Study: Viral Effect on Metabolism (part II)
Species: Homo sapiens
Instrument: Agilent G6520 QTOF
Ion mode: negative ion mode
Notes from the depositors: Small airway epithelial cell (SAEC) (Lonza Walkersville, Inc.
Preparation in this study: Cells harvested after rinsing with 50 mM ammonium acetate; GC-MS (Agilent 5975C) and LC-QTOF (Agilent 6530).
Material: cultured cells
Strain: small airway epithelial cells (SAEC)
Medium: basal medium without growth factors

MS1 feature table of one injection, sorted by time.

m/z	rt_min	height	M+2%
365.264	7.98	1.6e3	-
347.010	7.98	1.3e3	-
192.067	7.98	1.2e3	-
269.247	8.00	1.7e3	-
447.270	8.00	1.3e3	-
315.117	8.01	3.6e3	-
344.096	8.01	2.6e3	-
525.126	8.01	1.6e3	-
818.269	8.01	1.2e3	-
223.017	8.03	1.5e3	-
289.072	8.03	1.3e3	-
490.163	8.05	2.2e3	-
323.113	8.05	1.8e3	-
273.009	8.05	1.5e3	-
557.090	8.06	1.6e3	-
875.225	8.06	1.2e3	-
243.042	8.06	1.2e3	-
723.146	8.10	1.8e3	-
388.128	8.10	1.2e3	-
707.171	8.11	2.9e3	49
555.095	8.11	2.3e3	-
561.102	8.11	1.4e3	-
389.041	8.15	1.6e3	-
330.091	8.15	1.5e3	-
541.116	8.16	3.1e3	-
613.054	8.16	1.3e3	-
387.044	8.18	3.7e3	-
299.096	8.18	2.0e3	-
229.045	8.18	1.3e3	-
540.124	8.20	1.6e3	-
765.130	8.20	1.4e3	-
382.087	8.20	1.2e3	-
289.074	8.21	1.2e3	-
599.076	8.23	2.7e3	-
309.074	8.25	1.5e3	-
444.994	8.26	2.8e3	-
372.075	8.26	2.5e3	-
357.074	8.26	2.4e3	-
597.079	8.28	3.5e3	-
218.994	8.30	2.7e3	-
257.067	8.30	2.4e3	-
657.034	8.30	2.1e3	-
504.959	8.30	1.5e3	-
655.038	8.31	2.0e3	-
881.025	8.31	1.5e3	-
502.962	8.31	1.3e3	-
325.184	8.35	1.7e3	-
446.999	8.35	1.5e3	-
347.010	8.35	1.2e3	-
395.109	8.35	1.2e3	-
393.053	8.36	2.8e3	-
451.011	8.38	1.2e3	-
318.937	8.40	3.7e3	-
263.040	8.40	2.9e3	-
548.939	8.40	1.6e3	-
546.942	8.41	2.7e3	-
137.034	8.41	2.3e3	-
119.135	8.41	1.3e3	-
714.993	8.41	1.3e3	-
562.917	8.41	1.2e3	-
487.279	8.41	1.2e3	-
380.891	8.43	1.8e3	-
206.021	8.43	1.4e3	-
378.892	8.45	3.5e3	-
546.945	8.45	2.9e3	-
380.071	8.45	2.1e3	-
257.059	8.45	2.0e3	-
322.939	8.45	1.4e3	-
226.999	8.46	1.9e3	-
604.902	8.46	1.5e3	-
490.981	8.46	1.3e3	-
320.934	8.48	3.4e3	-
376.895	8.48	2.7e3	-
394.864	8.48	1.2e3	-
544.954	8.50	2.9e3	-
282.962	8.50	1.6e3	-
94.925	8.51	3.5e3	-
150.886	8.51	1.8e3	-
438.029	8.51	1.4e3	-
262.065	8.51	1.3e3	-
307.007	8.51	1.3e3	-
233.002	8.53	2.7e3	-
207.199	8.53	1.2e3	-
248.043	8.55	3.1e3	-
316.062	8.55	2.0e3	-
339.037	8.55	1.8e3	-
436.850	8.55	1.8e3	-
199.803	8.55	1.4e3	-
388.131	8.55	1.3e3	-
344.980	8.55	1.3e3	-
268.800	8.56	1.8e3	-
189.008	8.56	1.4e3	-
253.020	8.56	1.3e3	-
214.038	8.58	3.6e3	-
276.050	8.58	1.7e3	-
269.979	8.58	1.5e3	-
694.948	8.58	1.5e3	-
347.087	8.58	1.4e3	-
234.003	8.58	1.3e3	-
266.803	8.58	1.2e3	-
